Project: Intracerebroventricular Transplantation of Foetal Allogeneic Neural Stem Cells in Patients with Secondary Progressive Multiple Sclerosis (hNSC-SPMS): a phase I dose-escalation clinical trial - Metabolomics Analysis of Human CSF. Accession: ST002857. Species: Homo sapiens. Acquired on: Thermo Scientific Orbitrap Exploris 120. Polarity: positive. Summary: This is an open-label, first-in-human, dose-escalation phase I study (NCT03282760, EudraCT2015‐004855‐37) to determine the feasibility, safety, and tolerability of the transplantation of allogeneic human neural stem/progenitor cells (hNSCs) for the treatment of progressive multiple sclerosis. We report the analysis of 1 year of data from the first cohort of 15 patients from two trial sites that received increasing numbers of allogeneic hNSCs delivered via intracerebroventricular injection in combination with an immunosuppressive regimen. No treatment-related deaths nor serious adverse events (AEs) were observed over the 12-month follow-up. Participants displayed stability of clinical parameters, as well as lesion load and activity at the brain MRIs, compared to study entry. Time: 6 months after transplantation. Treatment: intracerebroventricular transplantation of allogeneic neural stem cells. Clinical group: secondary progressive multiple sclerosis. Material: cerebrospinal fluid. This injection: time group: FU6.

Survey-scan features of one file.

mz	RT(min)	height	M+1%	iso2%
760.823	3.57	4.8e4	-	-
284.910	3.57	4.2e4	-	-
85.076	3.58	6.6e5	-	-
724.184	3.58	2.8e5	-	-
87.092	3.58	2.4e5	-	-
126.103	3.58	1.9e5	-	-
746.259	3.58	1.0e5	32	-
82.053	3.58	5.0e4	-	-
101.108	3.58	4.9e4	-	-
176.106	3.58	4.0e4	-	-
99.055	3.58	6.2e5	-	-
124.087	3.58	5.5e5	-	-
83.060	3.58	3.9e5	-	-
163.098	3.58	1.5e5	-	-
101.071	3.58	1.2e5	-	-
111.092	3.58	1.2e5	-	-
431.917	3.58	1.1e5	-	-
310.310	3.58	7.5e4	-	-
153.113	3.58	7.2e4	-	-
125.071	3.58	5.7e4	-	-
161.082	3.58	5.3e4	-	-
167.129	3.58	4.6e4	-	-
113.071	3.59	6.7e5	-	-
647.166	3.59	9.6e4	51	39
717.230	3.59	5.7e5	65	30
218.920	3.59	8.7e4	-	-
474.940	3.59	4.3e4	-	-
642.211	3.59	4.3e4	54	-
703.455	3.60	3.9e5	45	14
725.183	3.60	1.0e5	-	-
668.178	3.60	4.7e4	61	26
698.500	3.60	1.2e5	53	-
488.873	3.60	1.1e5	-	-
737.159	3.60	9.3e4	69	53
726.531	3.60	6.4e4	47	-
843.134	3.60	4.7e4	60	56
746.240	3.60	4.3e4	61	35
542.928	3.60	4.1e4	-	-
718.209	3.61	3.3e5	64	42
472.902	3.61	2.4e5	9	-
703.867	3.61	4.1e4	-	-
785.166	3.61	8.5e4	55	23
688.216	3.61	5.2e4	-	-
691.175	3.61	1.1e5	-	-
83.060	3.62	2.2e5	-	-
945.200	3.62	1.8e5	80	75
101.071	3.62	1.0e5	-	-
499.905	3.62	6.5e4	-	-
686.219	3.63	1.0e5	-	-
693.172	3.63	5.6e4	-	-
692.175	3.63	7.8e4	-	-
704.193	3.64	7.0e5	54	40
934.223	3.64	3.6e5	-	-
669.156	3.64	3.3e5	51	38
732.225	3.64	7.6e4	59	41
731.131	3.64	3.9e4	53	-
85.076	3.64	5.4e5	-	-
124.087	3.64	4.6e5	-	-
113.071	3.64	4.2e5	-	-
83.060	3.64	3.2e5	-	-
128.118	3.64	3.0e5	-	-
87.092	3.64	2.9e5	-	-
111.092	3.64	1.8e5	-	-
101.071	3.64	1.1e5	-	-
777.136	3.64	7.9e4	-	-
165.113	3.64	6.4e4	-	-
778.136	3.64	6.3e4	76	-
113.108	3.64	5.6e4	-	-
687.219	3.65	7.4e4	-	-
693.117	3.65	2.4e5	62	45
688.162	3.65	1.5e5	59	44
935.221	3.65	1.4e5	39	11
952.304	3.65	9.2e4	83	72
329.159	3.65	6.6e4	-	-
95.061	3.65	4.9e4	-	-
184.986	3.66	5.5e4	-	-
890.234	3.66	1.4e5	77	-
835.124	3.66	5.8e4	68	59
762.181	3.67	3.4e5	68	45
536.166	3.67	2.9e5	45	22
610.185	3.67	7.2e4	-	-
951.286	3.67	6.0e4	-	-
859.128	3.67	5.2e4	-	-
861.127	3.67	4.7e4	-	-
761.104	3.67	4.7e4	-	-
789.118	3.67	3.9e4	70	-
889.233	3.68	1.8e5	-	-
950.286	3.68	4.9e4	-	-
780.193	3.68	6.5e5	-	-
767.137	3.68	2.3e5	68	-
745.154	3.68	1.5e5	46	37
727.144	3.68	8.1e4	47	-
951.209	3.68	5.9e4	73	-
860.129	3.68	4.8e4	-	-
766.162	3.69	9.6e4	-	-
808.224	3.69	9.1e4	65	60
87.092	3.69	3.1e5	-	-
83.060	3.69	1.7e5	-	-
101.071	3.69	1.0e5	-	-
88.076	3.69	7.6e4	-	-
